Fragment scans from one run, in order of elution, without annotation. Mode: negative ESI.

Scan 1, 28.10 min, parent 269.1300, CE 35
|| ProductMz || relative abundance ||
|| 189.076 || 1000 ||
|| 251.217 || 925 ||
|| 208.083 || 601 ||
|| 225.207 || 533 ||
|| 154.092 || 453 ||
|| 155.088 || 384 ||
|| 207.028 || 258 ||
|| 188.097 || 246 ||
|| 250.285 || 173 ||
|| 224.161 || 144 ||
|| 171.175 || 112 ||
|| 180.144 || 108 ||
|| 130.974 || 108 ||
|| 110.007 || 103 ||
|| 132.006 || 97 ||
|| 110.971 || 96 ||
|| 179.102 || 72 ||
|| 169.961 || 47 ||

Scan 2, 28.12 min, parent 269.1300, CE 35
|| ProductMz || relative abundance ||
|| 189.094 || 1000 ||
|| 251.130 || 936 ||
|| 208.134 || 622 ||
|| 225.199 || 560 ||
|| 154.091 || 418 ||
|| 155.003 || 302 ||
|| 188.135 || 253 ||
|| 250.276 || 240 ||
|| 207.115 || 237 ||
|| 224.107 || 130 ||
|| 110.013 || 124 ||
|| 180.180 || 116 ||
|| 111.011 || 110 ||
|| 171.044 || 97 ||
|| 131.079 || 93 ||
|| 170.100 || 76 ||
|| 132.108 || 73 ||
|| 179.107 || 57 ||

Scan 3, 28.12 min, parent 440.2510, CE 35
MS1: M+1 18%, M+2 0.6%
|| ProductMz || relative abundance ||
|| 422.310 || 1000 ||
|| 325.258 || 831 ||
|| 210.056 || 281 ||
|| 228.147 || 251 ||
|| 423.302 || 234 ||
|| 326.259 || 216 ||
|| 211.125 || 165 ||
|| 184.050 || 101 ||
|| 307.253 || 78 ||
|| 229.207 || 41 ||
|| 212.096 || 32 ||
|| 396.381 || 25 ||
|| 308.292 || 18 ||
|| 379.258 || 17 ||

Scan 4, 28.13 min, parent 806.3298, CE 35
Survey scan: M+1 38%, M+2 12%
|| ProductMz || relative abundance ||
|| 537.304 || 1000 ||
|| 788.596 || 651 ||
|| 787.589 || 479 ||
|| 289.749 || 447 ||
|| 534.465 || 353 ||
|| 786.366 || 250 ||
|| 579.208 || 246 ||
|| 545.467 || 210 ||
|| 708.162 || 193 ||
|| 704.526 || 181 ||
|| 677.255 || 171 ||
|| 500.602 || 145 ||
|| 502.313 || 125 ||
|| 536.251 || 124 ||
|| 409.387 || 122 ||
|| 524.789 || 122 ||
|| 696.309 || 106 ||
|| 586.504 || 100 ||

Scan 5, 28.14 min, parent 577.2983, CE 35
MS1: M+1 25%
|| ProductMz || relative abundance ||
|| 448.332 || 1000 ||
|| 320.262 || 71 ||
|| 449.442 || 26 ||
|| 559.393 || 21 ||
|| 533.552 || 16 ||

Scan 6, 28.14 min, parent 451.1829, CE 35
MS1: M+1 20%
|| ProductMz || relative abundance ||
|| 225.139 || 1000 ||
|| 181.027 || 134 ||
|| 405.074 || 48 ||
|| 415.309 || 28 ||
|| 433.183 || 24 ||
|| 388.992 || 22 ||
|| 432.293 || 17 ||
|| 408.323 || 17 ||
|| 412.999 || 14 ||
|| 185.089 || 13 ||
|| 386.913 || 13 ||
|| 385.246 || 13 ||
|| 322.149 || 11 ||
|| 320.222 || 11 ||

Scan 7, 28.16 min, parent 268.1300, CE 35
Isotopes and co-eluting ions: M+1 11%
|| ProductMz || relative abundance ||
|| 188.093 || 1000 ||
|| 250.126 || 743 ||
|| 154.086 || 562 ||
|| 207.075 || 561 ||
|| 224.127 || 511 ||
|| 110.001 || 177 ||
|| 131.092 || 177 ||
|| 179.077 || 175 ||
|| 170.038 || 96 ||
|| 205.992 || 31 ||
|| 130.047 || 29 ||
|| 232.213 || 19 ||
|| 222.235 || 18 ||
|| 182.079 || 17 ||
|| 137.081 || 17 ||
|| 163.861 || 16 ||
|| 92.937 || 13 ||
|| 138.097 || 10 ||

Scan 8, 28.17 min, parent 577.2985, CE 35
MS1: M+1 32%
|| ProductMz || relative abundance ||
|| 448.310 || 1000 ||
|| 320.291 || 45 ||
|| 559.382 || 22 ||
|| 533.485 || 18 ||

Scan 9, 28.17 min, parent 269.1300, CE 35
|| ProductMz || relative abundance ||
|| 189.057 || 1000 ||
|| 251.137 || 964 ||
|| 208.057 || 688 ||
|| 225.192 || 651 ||
|| 154.011 || 425 ||
|| 154.996 || 312 ||
|| 207.010 || 273 ||
|| 131.064 || 170 ||
|| 224.120 || 162 ||
|| 109.911 || 141 ||
|| 180.052 || 138 ||
|| 250.160 || 127 ||
|| 171.088 || 116 ||
|| 110.965 || 83 ||
|| 132.046 || 77 ||
|| 170.100 || 68 ||
|| 179.151 || 37 ||
|| 129.958 || 29 ||

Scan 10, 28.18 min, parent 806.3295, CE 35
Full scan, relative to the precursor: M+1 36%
|| ProductMz || relative abundance ||
|| 584.391 || 1000 ||
|| 537.075 || 894 ||
|| 537.740 || 747 ||
|| 788.293 || 461 ||
|| 787.419 || 403 ||
|| 371.133 || 335 ||
|| 688.657 || 283 ||
|| 767.553 || 270 ||
|| 523.478 || 239 ||
|| 436.135 || 233 ||
|| 544.050 || 186 ||
|| 558.631 || 133 ||
|| 641.147 || 127 ||
|| 627.608 || 107 ||
|| 245.036 || 100 ||
|| 243.969 || 81 ||
|| 646.209 || 67 ||

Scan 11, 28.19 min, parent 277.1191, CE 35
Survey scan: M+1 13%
|| ProductMz || relative abundance ||
|| 171.054 || 1000 ||
|| 106.936 || 724 ||
|| 259.085 || 696 ||
|| 113.921 || 651 ||
|| 233.147 || 388 ||
|| 162.026 || 111 ||
|| 128.010 || 68 ||
|| 213.091 || 46 ||
|| 216.092 || 46 ||
|| 241.100 || 32 ||
|| 188.193 || 31 ||
|| 134.086 || 29 ||
|| 127.019 || 25 ||
|| 147.041 || 24 ||
|| 260.217 || 16 ||
|| 119.019 || 11 ||
|| 145.017 || 11 ||
|| 134.891 || 11 ||

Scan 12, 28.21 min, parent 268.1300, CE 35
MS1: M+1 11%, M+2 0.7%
|| ProductMz || relative abundance ||
|| 188.202 || 1000 ||
|| 250.142 || 779 ||
|| 207.195 || 595 ||
|| 224.196 || 586 ||
|| 154.078 || 533 ||
|| 131.078 || 143 ||
|| 109.986 || 142 ||
|| 179.187 || 132 ||
|| 170.138 || 101 ||
|| 222.268 || 27 ||
|| 232.128 || 25 ||
|| 137.995 || 25 ||
|| 182.044 || 22 ||
|| 164.060 || 17 ||
|| 85.061 || 13 ||
|| 92.918 || 10 ||

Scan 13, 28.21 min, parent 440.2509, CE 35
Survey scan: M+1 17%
|| ProductMz || relative abundance ||
|| 422.343 || 1000 ||
|| 325.352 || 975 ||
|| 228.162 || 334 ||
|| 210.091 || 305 ||
|| 307.304 || 142 ||
|| 396.294 || 44 ||
|| 183.985 || 41 ||
|| 349.902 || 20 ||
|| 397.394 || 18 ||
|| 378.285 || 17 ||
|| 183.121 || 14 ||
|| 394.171 || 11 ||

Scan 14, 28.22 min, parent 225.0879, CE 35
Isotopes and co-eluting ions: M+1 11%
|| ProductMz || relative abundance ||
|| 181.053 || 1000 ||
|| 207.145 || 27 ||
|| 163.030 || 18 ||
|| 110.058 || 17 ||

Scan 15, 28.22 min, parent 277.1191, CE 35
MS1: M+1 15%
|| ProductMz || relative abundance ||
|| 171.009 || 1000 ||
|| 113.918 || 601 ||
|| 259.084 || 509 ||
|| 233.144 || 419 ||
|| 106.960 || 403 ||
|| 162.001 || 66 ||
|| 216.140 || 47 ||
|| 128.050 || 34 ||
|| 134.014 || 29 ||
|| 188.120 || 21 ||
|| 213.225 || 18 ||
|| 260.127 || 17 ||
|| 147.037 || 16 ||
|| 106.002 || 15 ||
|| 168.200 || 13 ||

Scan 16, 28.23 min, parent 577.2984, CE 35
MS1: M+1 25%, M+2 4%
|| ProductMz || relative abundance ||
|| 448.335 || 1000 ||
|| 320.286 || 43 ||
|| 299.190 || 31 ||
|| 256.037 || 17 ||
|| 559.291 || 17 ||
|| 533.577 || 14 ||

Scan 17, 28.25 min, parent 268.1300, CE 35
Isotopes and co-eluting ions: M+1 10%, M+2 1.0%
|| ProductMz || relative abundance ||
|| 188.090 || 1000 ||
|| 250.180 || 708 ||
|| 207.082 || 545 ||
|| 224.149 || 530 ||
|| 154.041 || 516 ||
|| 130.993 || 156 ||
|| 179.143 || 146 ||
|| 109.971 || 140 ||
|| 170.070 || 123 ||
|| 130.040 || 29 ||
|| 137.028 || 24 ||
|| 222.251 || 23 ||
|| 232.129 || 16 ||
|| 182.175 || 15 ||
|| 138.027 || 15 ||
|| 164.026 || 14 ||
|| 80.992 || 13 ||
|| 93.059 || 11 ||

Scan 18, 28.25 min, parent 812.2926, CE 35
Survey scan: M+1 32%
|| ProductMz || relative abundance ||
|| 537.192 || 1000 ||
|| 722.175 || 541 ||
|| 436.224 || 479 ||
|| 495.175 || 68 ||
|| 394.112 || 53 ||
|| 662.260 || 48 ||
|| 376.192 || 27 ||
|| 418.303 || 15 ||
|| 315.988 || 14 ||

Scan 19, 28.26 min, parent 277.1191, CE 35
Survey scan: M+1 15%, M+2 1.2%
|| ProductMz || relative abundance ||
|| 171.007 || 1000 ||
|| 113.947 || 702 ||
|| 259.123 || 478 ||
|| 107.008 || 473 ||
|| 233.163 || 423 ||
|| 162.031 || 60 ||
|| 188.105 || 40 ||
|| 216.040 || 36 ||
|| 128.013 || 31 ||
|| 213.123 || 27 ||
|| 126.959 || 25 ||
|| 106.037 || 18 ||
|| 134.106 || 18 ||
|| 147.035 || 15 ||
|| 260.111 || 11 ||
|| 153.042 || 11 ||
|| 185.047 || 10 ||

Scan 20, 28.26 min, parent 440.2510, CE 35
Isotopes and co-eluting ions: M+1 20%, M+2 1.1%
|| ProductMz || relative abundance ||
|| 422.401 || 1000 ||
|| 325.236 || 903 ||
|| 228.197 || 344 ||
|| 210.104 || 316 ||
|| 211.200 || 188 ||
|| 396.132 || 133 ||
|| 184.061 || 84 ||
|| 307.294 || 62 ||
|| 181.008 || 25 ||
|| 182.932 || 16 ||
|| 353.356 || 14 ||
|| 404.053 || 11 ||

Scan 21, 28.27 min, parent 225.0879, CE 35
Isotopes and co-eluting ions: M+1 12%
|| ProductMz || relative abundance ||
|| 181.039 || 1000 ||
|| 207.071 || 35 ||
|| 109.983 || 27 ||
|| 165.040 || 17 ||
|| 163.103 || 17 ||

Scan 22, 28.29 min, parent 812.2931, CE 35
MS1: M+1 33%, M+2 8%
|| ProductMz || relative abundance ||
|| 537.180 || 1000 ||
|| 722.141 || 555 ||
|| 436.314 || 553 ||
|| 495.177 || 134 ||
|| 662.316 || 57 ||
|| 376.224 || 55 ||
|| 394.202 || 42 ||
|| 418.142 || 29 ||
|| 316.124 || 20 ||

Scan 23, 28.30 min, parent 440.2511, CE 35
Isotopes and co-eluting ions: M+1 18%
|| ProductMz || relative abundance ||
|| 422.391 || 1000 ||
|| 325.296 || 785 ||
|| 210.110 || 298 ||
|| 228.124 || 265 ||
|| 211.177 || 151 ||
|| 184.113 || 46 ||
|| 307.262 || 41 ||
|| 218.120 || 38 ||
|| 309.195 || 25 ||
|| 396.213 || 22 ||
|| 350.249 || 21 ||
|| 379.292 || 20 ||
|| 213.204 || 18 ||
|| 423.408 || 17 ||
|| 259.267 || 15 ||
|| 275.218 || 15 ||
|| 402.200 || 12 ||
|| 221.080 || 12 ||

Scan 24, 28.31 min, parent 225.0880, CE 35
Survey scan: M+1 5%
|| ProductMz || relative abundance ||
|| 181.063 || 1000 ||
|| 207.102 || 36 ||
|| 165.017 || 31 ||
|| 163.103 || 26 ||
|| 110.075 || 15 ||

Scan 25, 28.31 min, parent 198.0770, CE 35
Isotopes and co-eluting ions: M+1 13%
|| ProductMz || relative abundance ||
|| 154.003 || 1000 ||
|| 179.989 || 563 ||
|| 126.077 || 19 ||
|| 112.087 || 14 ||
|| 125.058 || 11 ||
|| 83.894 || 10 ||

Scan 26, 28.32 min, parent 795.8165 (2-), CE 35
|| ProductMz || relative abundance ||
|| 650.349 || 1000 ||
|| 1301.483 || 665 ||
|| 663.591 || 185 ||
|| 787.060 || 147 ||
|| 1302.644 || 128 ||
|| 290.214 || 112 ||
|| 773.940 || 103 ||
|| 635.535 || 81 ||
|| 650.979 || 81 ||
|| 627.375 || 76 ||
|| 1010.503 || 51 ||
|| 673.195 || 39 ||
|| 752.373 || 24 ||
|| 778.327 || 22 ||
|| 686.064 || 21 ||
|| 1011.384 || 21 ||
|| 749.358 || 16 ||
|| 685.372 || 14 ||

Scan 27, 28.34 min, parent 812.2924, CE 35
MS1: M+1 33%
|| ProductMz || relative abundance ||
|| 537.242 || 1000 ||
|| 722.221 || 631 ||
|| 436.113 || 449 ||
|| 495.215 || 108 ||
|| 662.375 || 51 ||
|| 394.313 || 39 ||
|| 376.146 || 20 ||
|| 418.094 || 16 ||
|| 620.286 || 12 ||

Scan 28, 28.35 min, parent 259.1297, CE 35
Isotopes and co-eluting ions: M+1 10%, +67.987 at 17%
|| ProductMz || relative abundance ||
|| 241.109 || 1000 ||
|| 215.230 || 137 ||
|| 130.003 || 89 ||
|| 127.971 || 68 ||
|| 145.077 || 64 ||
|| 197.122 || 21 ||
|| 84.992 || 11 ||

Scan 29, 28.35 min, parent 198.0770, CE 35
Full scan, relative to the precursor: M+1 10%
|| ProductMz || relative abundance ||
|| 153.988 || 1000 ||
|| 179.999 || 548 ||
|| 83.989 || 13 ||
|| 126.010 || 13 ||
|| 112.027 || 12 ||

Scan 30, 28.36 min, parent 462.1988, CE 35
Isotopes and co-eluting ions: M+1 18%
|| ProductMz || relative abundance ||
|| 347.217 || 1000 ||
|| 303.214 || 591 ||
|| 167.075 || 293 ||
|| 290.276 || 254 ||
|| 276.260 || 135 ||
|| 418.258 || 110 ||
|| 444.345 || 85 ||
|| 445.279 || 73 ||
|| 356.202 || 65 ||
|| 179.136 || 60 ||
|| 329.151 || 54 ||
|| 171.069 || 46 ||
|| 219.168 || 44 ||
|| 416.070 || 36 ||
|| 400.348 || 35 ||
|| 390.170 || 30 ||
|| 308.056 || 28 ||
|| 272.137 || 20 ||

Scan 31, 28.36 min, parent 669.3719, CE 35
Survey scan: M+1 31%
|| ProductMz || relative abundance ||
|| 242.201 || 1000 ||
|| 298.200 || 636 ||
|| 315.298 || 333 ||
|| 426.285 || 145 ||
|| 647.475 || 114 ||
|| 651.477 || 111 ||
|| 609.255 || 111 ||
|| 540.262 || 104 ||
|| 652.442 || 100 ||
|| 198.132 || 97 ||
|| 353.253 || 90 ||
|| 354.814 || 90 ||
|| 281.158 || 77 ||
|| 452.485 || 72 ||
|| 370.267 || 72 ||
|| 254.155 || 67 ||
|| 598.542 || 62 ||
|| 504.306 || 54 ||

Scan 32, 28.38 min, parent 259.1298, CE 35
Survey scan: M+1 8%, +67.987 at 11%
|| ProductMz || relative abundance ||
|| 241.105 || 1000 ||
|| 215.179 || 161 ||
|| 130.102 || 95 ||
|| 145.093 || 81 ||
|| 128.017 || 77 ||
|| 197.159 || 24 ||
|| 84.932 || 13 ||

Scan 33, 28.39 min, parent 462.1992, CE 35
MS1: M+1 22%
|| ProductMz || relative abundance ||
|| 347.164 || 1000 ||
|| 303.269 || 696 ||
|| 166.990 || 405 ||
|| 290.180 || 271 ||
|| 276.211 || 155 ||
|| 418.358 || 141 ||
|| 444.391 || 118 ||
|| 179.064 || 82 ||
|| 329.192 || 71 ||
|| 272.080 || 48 ||
|| 171.100 || 46 ||
|| 148.959 || 46 ||
|| 219.147 || 41 ||
|| 308.296 || 39 ||
|| 445.298 || 33 ||
|| 390.180 || 32 ||
|| 401.103 || 29 ||
|| 184.133 || 26 ||

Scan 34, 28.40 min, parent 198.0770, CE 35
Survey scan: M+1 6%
|| ProductMz || relative abundance ||
|| 154.018 || 1000 ||
|| 180.017 || 545 ||
|| 126.027 || 20 ||
|| 112.049 || 19 ||

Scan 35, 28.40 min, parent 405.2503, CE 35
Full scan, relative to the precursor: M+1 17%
|| ProductMz || relative abundance ||
|| 145.028 || 1000 ||
|| 259.137 || 619 ||
|| 361.332 || 327 ||
|| 167.071 || 270 ||
|| 269.195 || 74 ||
|| 344.180 || 61 ||
|| 315.155 || 57 ||
|| 359.097 || 54 ||
|| 333.198 || 40 ||
|| 387.266 || 39 ||
|| 369.263 || 33 ||
|| 258.170 || 24 ||
|| 245.949 || 18 ||
|| 145.992 || 16 ||
|| 367.167 || 16 ||
|| 313.197 || 12 ||
|| 240.173 || 11 ||
|| 316.090 || 11 ||

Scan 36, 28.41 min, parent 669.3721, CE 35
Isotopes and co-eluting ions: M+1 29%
|| ProductMz || relative abundance ||
|| 298.212 || 1000 ||
|| 242.199 || 981 ||
|| 426.317 || 387 ||
|| 315.387 || 278 ||
|| 353.285 || 202 ||
|| 281.209 || 182 ||
|| 198.084 || 167 ||
|| 370.306 || 163 ||
|| 452.309 || 162 ||
|| 652.419 || 162 ||
|| 598.481 || 140 ||
|| 540.497 || 91 ||
|| 391.275 || 91 ||
|| 443.217 || 86 ||
|| 483.428 || 84 ||
|| 254.166 || 81 ||
|| 447.526 || 78 ||
|| 555.674 || 70 ||

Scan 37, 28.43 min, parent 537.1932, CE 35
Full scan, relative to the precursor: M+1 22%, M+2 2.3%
|| ProductMz || relative abundance ||
|| 436.148 || 1000 ||
|| 219.900 || 672 ||
|| 344.976 || 615 ||
|| 259.187 || 282 ||
|| 446.995 || 195 ||
|| 268.131 || 176 ||
|| 226.097 || 164 ||
|| 518.608 || 104 ||
|| 387.310 || 101 ||
|| 244.132 || 84 ||
|| 519.309 || 76 ||
|| 418.202 || 63 ||
|| 327.102 || 61 ||
|| 211.154 || 44 ||
|| 493.435 || 43 ||
|| 345.754 || 37 ||
|| 357.323 || 35 ||
|| 183.946 || 35 ||

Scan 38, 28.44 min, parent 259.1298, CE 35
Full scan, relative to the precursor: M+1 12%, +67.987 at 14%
|| ProductMz || relative abundance ||
|| 241.131 || 1000 ||
|| 215.248 || 171 ||
|| 145.022 || 114 ||
|| 128.008 || 66 ||
|| 130.076 || 60 ||
|| 129.082 || 17 ||
|| 197.228 || 16 ||
|| 84.968 || 15 ||

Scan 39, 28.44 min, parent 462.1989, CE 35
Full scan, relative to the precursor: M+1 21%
|| ProductMz || relative abundance ||
|| 347.219 || 1000 ||
|| 303.235 || 650 ||
|| 167.100 || 275 ||
|| 290.218 || 224 ||
|| 444.246 || 177 ||
|| 276.185 || 169 ||
|| 418.325 || 164 ||
|| 445.268 || 76 ||
|| 179.171 || 66 ||
|| 308.280 || 63 ||
|| 171.131 || 49 ||
|| 329.269 || 49 ||
|| 165.973 || 27 ||
|| 372.066 || 22 ||
|| 238.198 || 20 ||
|| 272.201 || 17 ||
|| 319.990 || 16 ||
|| 401.264 || 16 ||

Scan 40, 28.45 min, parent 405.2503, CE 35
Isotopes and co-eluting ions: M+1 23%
|| ProductMz || relative abundance ||
|| 145.040 || 1000 ||
|| 259.149 || 537 ||
|| 361.317 || 463 ||
|| 167.075 || 156 ||
|| 315.119 || 72 ||
|| 269.269 || 60 ||
|| 258.211 || 50 ||
|| 277.176 || 39 ||
|| 387.174 || 33 ||
|| 245.255 || 31 ||
|| 276.099 || 31 ||
|| 242.159 || 27 ||
|| 375.363 || 22 ||
|| 388.364 || 20 ||
|| 313.196 || 19 ||
|| 231.220 || 19 ||
|| 317.081 || 17 ||
|| 246.135 || 13 ||

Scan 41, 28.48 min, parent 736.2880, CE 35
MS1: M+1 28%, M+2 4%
|| ProductMz || relative abundance ||
|| 288.221 || 1000 ||

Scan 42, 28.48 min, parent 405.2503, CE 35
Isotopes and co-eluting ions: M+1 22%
|| ProductMz || relative abundance ||
|| 145.008 || 1000 ||
|| 259.230 || 415 ||
|| 361.319 || 270 ||
|| 167.103 || 251 ||
|| 258.223 || 77 ||
|| 344.416 || 63 ||
|| 269.205 || 54 ||
|| 387.295 || 45 ||
|| 388.173 || 34 ||
|| 315.180 || 33 ||
|| 369.106 || 31 ||
|| 332.982 || 22 ||
|| 276.188 || 19 ||
|| 277.089 || 16 ||
|| 343.803 || 15 ||
|| 212.170 || 15 ||
|| 289.047 || 11 ||
|| 141.099 || 11 ||

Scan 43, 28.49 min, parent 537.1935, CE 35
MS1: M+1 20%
|| ProductMz || relative abundance ||
|| 436.170 || 1000 ||
|| 345.089 || 282 ||
|| 446.990 || 225 ||
|| 219.911 || 172 ||
|| 259.141 || 170 ||
|| 226.085 || 163 ||
|| 518.346 || 86 ||
|| 519.296 || 84 ||
|| 493.732 || 66 ||
|| 268.319 || 57 ||
|| 491.105 || 55 ||
|| 370.227 || 44 ||
|| 300.193 || 42 ||
|| 211.135 || 37 ||
|| 386.895 || 36 ||
|| 334.314 || 35 ||
|| 520.190 || 29 ||
|| 224.064 || 29 ||

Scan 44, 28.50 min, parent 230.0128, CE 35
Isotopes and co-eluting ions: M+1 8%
|| ProductMz || relative abundance ||
|| 185.910 || 1000 ||
|| 142.005 || 726 ||
|| 113.998 || 45 ||
|| 115.960 || 28 ||
|| 150.022 || 19 ||
|| 107.923 || 18 ||
|| 95.976 || 14 ||
|| 81.984 || 11 ||

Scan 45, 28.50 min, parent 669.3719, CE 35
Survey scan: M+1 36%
|| ProductMz || relative abundance ||
|| 242.233 || 1000 ||
|| 298.124 || 731 ||
|| 315.153 || 356 ||
|| 353.288 || 258 ||
|| 370.394 || 217 ||
|| 426.214 || 215 ||
|| 652.752 || 162 ||
|| 651.657 || 153 ||
|| 198.135 || 132 ||
|| 540.416 || 127 ||
|| 452.333 || 101 ||
|| 582.580 || 72 ||
|| 554.458 || 67 ||
|| 299.198 || 67 ||
|| 197.205 || 66 ||
|| 598.390 || 55 ||
|| 281.261 || 55 ||
|| 254.180 || 51 ||

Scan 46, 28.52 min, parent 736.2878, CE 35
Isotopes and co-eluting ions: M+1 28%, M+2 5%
|| ProductMz || relative abundance ||
|| 288.120 || 1000 ||
|| 718.165 || 12 ||

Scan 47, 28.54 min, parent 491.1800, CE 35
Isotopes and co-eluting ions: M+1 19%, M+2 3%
|| ProductMz || relative abundance ||
|| 473.233 || 1000 ||
|| 344.164 || 58 ||

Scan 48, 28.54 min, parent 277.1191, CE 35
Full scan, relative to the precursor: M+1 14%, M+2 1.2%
|| ProductMz || relative abundance ||
|| 235.145 || 1000 ||
|| 173.072 || 853 ||
|| 180.065 || 579 ||
|| 114.991 || 382 ||
|| 116.008 || 342 ||
|| 106.899 || 224 ||
|| 119.014 || 172 ||
|| 163.058 || 170 ||
|| 127.050 || 106 ||
|| 261.182 || 100 ||
|| 172.186 || 85 ||
|| 171.016 || 72 ||
|| 218.220 || 71 ||
|| 129.049 || 68 ||
|| 162.088 || 27 ||
|| 231.124 || 21 ||
|| 107.847 || 17 ||
|| 221.148 || 14 ||

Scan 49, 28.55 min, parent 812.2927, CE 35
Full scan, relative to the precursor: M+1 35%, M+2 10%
|| ProductMz || relative abundance ||
|| 722.155 || 1000 ||
|| 537.108 || 764 ||
|| 495.173 || 726 ||
|| 394.179 || 333 ||
|| 723.291 || 295 ||
|| 436.233 || 286 ||
|| 538.132 || 160 ||
|| 496.265 || 156 ||
|| 769.349 || 84 ||
|| 437.311 || 69 ||
|| 376.145 || 65 ||
|| 620.241 || 59 ||
|| 395.272 || 47 ||
|| 334.228 || 43 ||
|| 662.296 || 41 ||
|| 274.342 || 34 ||
|| 725.422 || 22 ||
|| 621.364 || 20 ||

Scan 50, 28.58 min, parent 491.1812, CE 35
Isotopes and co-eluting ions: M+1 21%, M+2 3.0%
|| ProductMz || relative abundance ||
|| 473.234 || 1000 ||
|| 344.283 || 48 ||
|| 357.238 || 11 ||

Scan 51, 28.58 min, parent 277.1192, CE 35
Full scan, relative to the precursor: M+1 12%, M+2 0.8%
|| ProductMz || relative abundance ||
|| 235.147 || 1000 ||
|| 173.028 || 768 ||
|| 180.085 || 694 ||
|| 115.022 || 294 ||
|| 116.054 || 263 ||
|| 163.056 || 220 ||
|| 106.977 || 215 ||
|| 127.019 || 210 ||
|| 119.034 || 191 ||
|| 261.069 || 150 ||
|| 129.162 || 98 ||
|| 172.206 || 75 ||
|| 218.244 || 67 ||
|| 170.970 || 39 ||
|| 231.130 || 38 ||
|| 188.045 || 23 ||
|| 107.942 || 18 ||
|| 233.257 || 17 ||

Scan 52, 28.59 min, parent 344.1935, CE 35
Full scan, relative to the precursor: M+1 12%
|| ProductMz || relative abundance ||
|| 327.281 || 1000 ||
|| 227.108 || 448 ||
|| 210.149 || 324 ||
|| 302.286 || 240 ||
|| 209.103 || 167 ||
|| 185.154 || 164 ||
|| 116.002 || 102 ||
|| 136.005 || 101 ||
|| 272.219 || 101 ||
|| 300.200 || 97 ||
|| 154.043 || 50 ||
|| 228.124 || 48 ||
|| 258.254 || 45 ||
|| 167.067 || 35 ||
|| 153.157 || 33 ||
|| 166.129 || 28 ||
|| 237.120 || 21 ||
|| 255.179 || 18 ||

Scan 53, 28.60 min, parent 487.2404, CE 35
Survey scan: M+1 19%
|| ProductMz || relative abundance ||
|| 469.330 || 1000 ||
|| 358.310 || 586 ||
|| 340.327 || 357 ||
|| 443.329 || 29 ||
|| 223.145 || 27 ||
|| 241.165 || 17 ||
|| 180.034 || 17 ||
|| 397.077 || 15 ||
|| 299.155 || 14 ||
|| 227.151 || 13 ||
|| 468.216 || 13 ||
|| 441.286 || 12 ||
|| 251.173 || 11 ||
|| 425.388 || 11 ||
|| 355.260 || 10 ||
|| 470.380 || 10 ||

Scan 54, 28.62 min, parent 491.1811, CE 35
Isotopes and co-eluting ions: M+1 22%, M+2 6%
|| ProductMz || relative abundance ||
|| 473.302 || 1000 ||
|| 344.152 || 46 ||

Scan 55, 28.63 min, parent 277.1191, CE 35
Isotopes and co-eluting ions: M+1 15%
|| ProductMz || relative abundance ||
|| 171.005 || 1000 ||
|| 259.130 || 820 ||
|| 113.945 || 587 ||
|| 233.177 || 541 ||
|| 106.989 || 476 ||
|| 127.985 || 63 ||
|| 162.057 || 61 ||
|| 213.201 || 54 ||
|| 260.088 || 37 ||
|| 127.058 || 33 ||
|| 147.008 || 29 ||
|| 145.017 || 28 ||
|| 134.066 || 25 ||
|| 215.876 || 24 ||
|| 167.987 || 17 ||
|| 188.148 || 16 ||
|| 162.930 || 15 ||
|| 169.172 || 13 ||

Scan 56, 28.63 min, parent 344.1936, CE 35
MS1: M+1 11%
|| ProductMz || relative abundance ||
|| 327.191 || 1000 ||
|| 227.052 || 416 ||
|| 210.025 || 291 ||
|| 302.217 || 222 ||
|| 185.070 || 160 ||
|| 300.146 || 130 ||
|| 209.076 || 130 ||
|| 116.050 || 97 ||
|| 272.190 || 94 ||
|| 135.917 || 88 ||
|| 326.145 || 63 ||
|| 167.040 || 63 ||
|| 154.098 || 50 ||
|| 258.273 || 44 ||
|| 166.194 || 28 ||
|| 228.041 || 22 ||
|| 259.313 || 22 ||
|| 236.987 || 20 ||

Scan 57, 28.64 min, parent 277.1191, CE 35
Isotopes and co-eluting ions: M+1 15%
|| ProductMz || relative abundance ||
|| 235.131 || 1000 ||
|| 173.010 || 723 ||
|| 180.001 || 551 ||
|| 114.980 || 310 ||
|| 116.010 || 250 ||
|| 106.990 || 198 ||
|| 162.941 || 196 ||
|| 119.050 || 178 ||
|| 127.045 || 117 ||
|| 218.184 || 109 ||
|| 261.177 || 89 ||
|| 129.096 || 52 ||
|| 231.155 || 34 ||
|| 172.036 || 25 ||
|| 186.862 || 22 ||
|| 162.103 || 19 ||
|| 136.014 || 16 ||
|| 214.965 || 15 ||

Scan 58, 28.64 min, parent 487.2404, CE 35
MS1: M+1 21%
|| ProductMz || relative abundance ||
|| 469.303 || 1000 ||
|| 358.345 || 586 ||
|| 340.323 || 310 ||
|| 241.105 || 23 ||
|| 227.189 || 21 ||
|| 443.363 || 17 ||
|| 451.215 || 14 ||
|| 442.696 || 12 ||
|| 425.435 || 12 ||
|| 223.283 || 10 ||

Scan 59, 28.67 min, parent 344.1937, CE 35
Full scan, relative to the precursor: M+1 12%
|| ProductMz || relative abundance ||
|| 327.227 || 1000 ||
|| 227.059 || 365 ||
|| 210.110 || 260 ||
|| 302.215 || 206 ||
|| 209.069 || 145 ||
|| 185.011 || 145 ||
|| 300.122 || 91 ||
|| 272.115 || 83 ||
|| 135.993 || 81 ||
|| 116.066 || 75 ||
|| 326.276 || 70 ||
|| 167.023 || 50 ||
|| 258.151 || 38 ||
|| 228.103 || 32 ||
|| 153.055 || 28 ||
|| 154.068 || 27 ||
|| 259.060 || 24 ||
|| 166.083 || 20 ||

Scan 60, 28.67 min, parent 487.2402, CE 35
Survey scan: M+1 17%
|| ProductMz || relative abundance ||
|| 469.286 || 1000 ||
|| 358.334 || 511 ||
|| 340.308 || 251 ||
|| 443.317 || 29 ||
|| 241.158 || 28 ||
|| 425.418 || 27 ||
|| 227.065 || 25 ||
|| 470.352 || 11 ||

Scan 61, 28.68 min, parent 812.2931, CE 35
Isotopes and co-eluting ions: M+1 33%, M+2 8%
|| ProductMz || relative abundance ||
|| 722.106 || 1000 ||
|| 495.082 || 974 ||
|| 537.140 || 755 ||
|| 394.128 || 479 ||
|| 436.177 || 360 ||
|| 723.253 || 358 ||
|| 496.141 || 147 ||
|| 538.163 || 146 ||
|| 395.263 || 91 ||
|| 334.191 || 80 ||
|| 437.252 || 66 ||
|| 769.343 || 50 ||
|| 620.368 || 46 ||
|| 376.120 || 44 ||
|| 662.249 || 25 ||
|| 725.696 || 14 ||
|| 663.398 || 14 ||
|| 418.197 || 13 ||

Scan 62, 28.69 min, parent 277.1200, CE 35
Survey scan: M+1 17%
|| ProductMz || relative abundance ||
|| 259.099 || 1000 ||
|| 171.089 || 925 ||
|| 113.957 || 508 ||
|| 107.002 || 500 ||
|| 233.177 || 387 ||
|| 216.173 || 60 ||
|| 128.104 || 55 ||
|| 161.977 || 48 ||
|| 260.178 || 41 ||
|| 185.235 || 28 ||
|| 188.070 || 24 ||
|| 231.067 || 20 ||
|| 241.143 || 18 ||
|| 169.168 || 16 ||
|| 187.030 || 16 ||
|| 145.022 || 16 ||
|| 193.230 || 15 ||
|| 182.819 || 15 ||

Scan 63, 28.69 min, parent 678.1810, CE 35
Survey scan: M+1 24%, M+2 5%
|| ProductMz || relative abundance ||
|| 230.057 || 1000 ||
|| 600.181 || 117 ||
|| 568.831 || 110 ||
|| 543.428 || 109 ||
|| 548.408 || 108 ||
|| 632.238 || 98 ||
|| 660.706 || 98 ||
|| 659.685 || 95 ||
|| 398.375 || 88 ||
|| 210.143 || 81 ||
|| 524.273 || 80 ||
|| 439.876 || 72 ||
|| 355.939 || 67 ||
|| 658.258 || 63 ||
|| 242.157 || 62 ||
|| 587.234 || 61 ||
|| 591.545 || 51 ||
|| 512.539 || 49 ||

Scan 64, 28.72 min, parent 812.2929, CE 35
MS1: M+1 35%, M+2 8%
|| ProductMz || relative abundance ||
|| 722.136 || 1000 ||
|| 495.250 || 921 ||
|| 537.175 || 866 ||
|| 394.214 || 397 ||
|| 436.285 || 344 ||
|| 662.192 || 62 ||
|| 376.235 || 55 ||
|| 334.277 || 54 ||
|| 274.193 || 46 ||
|| 620.347 || 44 ||
|| 417.931 || 16 ||
|| 794.831 || 15 ||
|| 740.371 || 11 ||
|| 316.172 || 11 ||

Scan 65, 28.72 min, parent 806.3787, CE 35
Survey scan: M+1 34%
|| ProductMz || relative abundance ||
|| 677.524 || 1000 ||
|| 659.456 || 261 ||
|| 616.409 || 52 ||
|| 396.249 || 49 ||
|| 532.481 || 32 ||
|| 321.136 || 31 ||
|| 615.514 || 27 ||
|| 788.346 || 23 ||
|| 549.221 || 19 ||
|| 631.243 || 17 ||
|| 762.435 || 16 ||
|| 277.276 || 14 ||
|| 479.517 || 11 ||

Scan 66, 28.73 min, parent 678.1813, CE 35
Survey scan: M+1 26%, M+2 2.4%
|| ProductMz || relative abundance ||
|| 230.066 || 1000 ||
|| 660.504 || 654 ||
|| 634.121 || 410 ||
|| 629.053 || 269 ||
|| 380.347 || 206 ||
|| 396.391 || 196 ||
|| 425.231 || 161 ||
|| 312.992 || 157 ||
|| 597.645 || 144 ||
|| 513.198 || 142 ||
|| 422.473 || 132 ||
|| 480.242 || 130 ||
|| 547.350 || 127 ||
|| 472.499 || 104 ||
|| 267.167 || 99 ||
|| 303.233 || 95 ||
|| 534.593 || 94 ||
|| 631.873 || 80 ||

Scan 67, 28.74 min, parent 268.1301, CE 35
|| ProductMz || relative abundance ||
|| 188.133 || 1000 ||
|| 250.183 || 732 ||
|| 207.116 || 651 ||
|| 153.995 || 587 ||
|| 224.184 || 541 ||
|| 109.956 || 223 ||
|| 179.160 || 170 ||
|| 131.053 || 146 ||
|| 170.153 || 48 ||
|| 205.952 || 47 ||
|| 164.119 || 32 ||
|| 232.152 || 28 ||
|| 222.143 || 26 ||
|| 182.025 || 22 ||
|| 138.056 || 18 ||
|| 137.055 || 13 ||
|| 126.112 || 11 ||

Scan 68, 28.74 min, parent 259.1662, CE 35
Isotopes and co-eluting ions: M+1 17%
|| ProductMz || relative abundance ||
|| 241.144 || 1000 ||
|| 215.162 || 487 ||
|| 144.996 || 230 ||
|| 128.001 || 65 ||
|| 84.921 || 42 ||
|| 130.008 || 41 ||
|| 197.220 || 35 ||
|| 129.078 || 29 ||
|| 198.189 || 15 ||
|| 143.155 || 15 ||

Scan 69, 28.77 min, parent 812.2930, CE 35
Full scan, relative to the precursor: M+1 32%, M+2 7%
|| ProductMz || relative abundance ||
|| 722.203 || 1000 ||
|| 537.217 || 928 ||
|| 495.226 || 666 ||
|| 436.170 || 480 ||
|| 394.234 || 333 ||
|| 376.406 || 63 ||
|| 662.360 || 49 ||
|| 418.135 || 44 ||
|| 620.437 || 44 ||
|| 519.231 || 33 ||
|| 274.234 || 31 ||
|| 334.197 || 16 ||
|| 523.677 || 15 ||
|| 645.041 || 13 ||
|| 704.148 || 11 ||

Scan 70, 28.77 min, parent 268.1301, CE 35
|| ProductMz || relative abundance ||
|| 188.105 || 1000 ||
|| 250.162 || 811 ||
|| 207.144 || 605 ||
|| 154.074 || 564 ||
|| 224.211 || 547 ||
|| 179.089 || 195 ||
|| 109.992 || 173 ||
|| 170.005 || 149 ||
|| 131.047 || 117 ||
|| 206.165 || 38 ||
|| 232.145 || 36 ||
|| 137.024 || 22 ||
|| 167.909 || 14 ||
|| 222.216 || 13 ||
|| 163.979 || 13 ||
|| 199.069 || 13 ||
|| 137.965 || 12 ||
|| 181.994 || 11 ||

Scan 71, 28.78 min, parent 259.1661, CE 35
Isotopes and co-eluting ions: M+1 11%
|| ProductMz || relative abundance ||
|| 241.104 || 1000 ||
|| 215.239 || 502 ||
|| 145.035 || 298 ||
|| 128.005 || 89 ||
|| 130.119 || 42 ||
|| 84.924 || 41 ||
|| 129.098 || 31 ||
|| 197.188 || 30 ||
|| 201.137 || 16 ||
|| 187.130 || 14 ||
|| 213.255 || 12 ||

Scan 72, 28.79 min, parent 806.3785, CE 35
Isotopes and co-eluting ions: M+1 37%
|| ProductMz || relative abundance ||
|| 677.528 || 1000 ||
|| 659.410 || 184 ||
|| 787.965 || 42 ||
|| 396.282 || 36 ||
|| 532.404 || 29 ||
|| 616.593 || 28 ||
|| 321.186 || 23 ||
|| 461.349 || 18 ||
|| 631.529 || 16 ||
|| 576.639 || 12 ||

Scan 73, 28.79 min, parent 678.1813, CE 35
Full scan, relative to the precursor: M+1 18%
|| ProductMz || relative abundance ||
|| 230.059 || 1000 ||
|| 660.403 || 559 ||
|| 661.469 || 426 ||
|| 548.850 || 194 ||
|| 332.118 || 173 ||
|| 390.277 || 114 ||
|| 373.990 || 113 ||
|| 388.266 || 111 ||
|| 533.403 || 102 ||
|| 513.302 || 102 ||
|| 446.209 || 99 ||
|| 303.256 || 93 ||
|| 320.368 || 84 ||
|| 631.681 || 62 ||
|| 646.940 || 59 ||
|| 532.302 || 52 ||
|| 636.338 || 45 ||
|| 659.170 || 45 ||

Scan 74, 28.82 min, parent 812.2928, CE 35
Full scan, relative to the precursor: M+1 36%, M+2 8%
|| ProductMz || relative abundance ||
|| 537.127 || 1000 ||
|| 722.143 || 740 ||
|| 495.198 || 414 ||
|| 436.319 || 401 ||
|| 394.199 || 191 ||
|| 376.132 || 49 ||
|| 334.227 || 41 ||
|| 274.345 || 34 ||
|| 494.568 || 30 ||
|| 418.316 || 29 ||
|| 793.747 || 22 ||
|| 767.427 || 20 ||
|| 794.563 || 17 ||
|| 724.326 || 15 ||
|| 666.890 || 14 ||
|| 581.238 || 14 ||
|| 435.692 || 12 ||
|| 618.368 || 10 ||

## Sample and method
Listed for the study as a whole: food metagenome, blank sample
Instrument: LTQ-FT (Thermo Fisher Scientific)
Sample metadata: organism: food metagenome; food: Cheese (Parmesan)
Project: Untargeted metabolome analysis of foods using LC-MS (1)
